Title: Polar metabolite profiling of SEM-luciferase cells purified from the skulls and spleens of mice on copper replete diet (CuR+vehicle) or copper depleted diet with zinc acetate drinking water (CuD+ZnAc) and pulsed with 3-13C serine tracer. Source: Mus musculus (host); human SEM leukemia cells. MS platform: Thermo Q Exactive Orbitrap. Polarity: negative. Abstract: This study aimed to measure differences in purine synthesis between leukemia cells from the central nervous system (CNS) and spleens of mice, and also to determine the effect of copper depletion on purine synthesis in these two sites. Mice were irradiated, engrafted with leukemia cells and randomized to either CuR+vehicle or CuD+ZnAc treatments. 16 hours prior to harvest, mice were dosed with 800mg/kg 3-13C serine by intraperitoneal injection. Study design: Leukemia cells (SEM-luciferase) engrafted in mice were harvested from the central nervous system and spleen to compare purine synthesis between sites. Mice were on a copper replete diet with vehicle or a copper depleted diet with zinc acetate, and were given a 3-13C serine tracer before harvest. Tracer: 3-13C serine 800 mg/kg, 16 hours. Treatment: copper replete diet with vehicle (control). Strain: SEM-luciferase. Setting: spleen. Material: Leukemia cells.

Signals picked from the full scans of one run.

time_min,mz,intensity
6.31,143.035,5.6e5
6.31,381.990,4.8e5
6.31,478.089,4.6e5
6.31,183.988,4.4e5
6.31,291.975,4.2e5
6.31,193.012,3.6e5
6.31,131.024,3.6e5
6.31,171.988,3.1e5
6.31,493.082,3.0e5
6.31,183.000,3.0e5
6.31,109.030,2.9e5
6.31,367.008,2.6e5
6.33,243.051,3.1e6
6.33,72.993,2.3e6
6.33,261.048,7.7e5
6.33,379.979,6.7e5
6.33,397.042,4.5e5
6.33,213.041,3.8e5
6.33,128.010,3.5e5
6.33,112.017,3.2e5
6.35,201.041,3.3e6
6.35,100.004,1.7e6
6.35,183.030,9.9e5
6.35,212.076,9.2e5
6.35,197.978,5.5e5
6.35,370.060,5.1e5
6.35,124.994,4.3e5
6.35,125.900,4.2e5
6.35,454.093,4.1e5
6.35,283.045,3.6e5
6.35,127.040,3.4e5
6.37,283.265,3.2e6
6.37,297.154,2.9e6
6.37,479.086,1.7e6
6.37,323.044,9.6e5
6.37,458.904,8.7e5
6.37,292.032,7.7e5
6.37,593.119,5.4e5
6.37,226.019,4.9e5
6.37,215.020,4.8e5
6.37,269.132,4.2e5
6.37,135.971,4.2e5
6.37,458.041,4.0e5
6.37,547.112,3.8e5
6.37,241.036,3.8e5
6.37,398.957,3.6e5
6.37,261.043,3.6e5
6.37,236.106,3.1e5
6.37,281.029,3.1e5
6.37,115.040,3.0e5
6.37,679.020,2.5e5
6.37,142.051,2.4e5
6.37,108.992,2.1e5
6.39,216.015,1.2e6
6.39,212.024,5.6e5
6.39,207.030,4.8e5
6.39,276.073,2.6e5
6.39,179.035,2.6e5
6.39,821.578,2.6e5
6.41,378.135,1.2e6
6.41,199.171,4.9e5
6.41,139.004,3.8e5
6.41,86.025,3.7e5
6.41,341.197,2.9e5
6.41,463.081,2.7e5
6.43,242.177,1.3e6
6.43,135.045,9.0e5
6.43,194.992,6.1e5
6.43,575.108,6.0e5
6.43,474.088,3.9e5
6.43,319.021,3.3e5
6.43,212.018,2.9e5
6.43,295.068,2.9e5
6.43,277.944,2.3e5
6.45,191.039,5.4e5
6.45,183.013,5.4e5
6.45,549.987,3.6e5
6.45,155.035,2.7e5
6.45,136.994,2.7e5
6.45,157.087,2.3e5
6.45,234.985,2.2e5
6.47,235.046,4.5e5
6.47,196.062,4.2e5
6.49,287.965,6.4e5
6.49,393.068,2.8e5
6.49,205.072,2.5e5
6.49,91.717,1.8e5
6.51,170.994,1.1e6
6.51,123.902,1.0e6
6.51,257.031,8.0e5
6.51,121.030,7.2e5
6.51,382.064,4.2e5
6.51,334.999,3.9e5
6.51,219.969,3.2e5
6.51,108.004,3.2e5
6.51,212.003,3.1e5
6.51,425.058,3.0e5
6.51,215.057,2.4e5
6.52,248.974,2.6e6
6.52,109.041,2.3e6
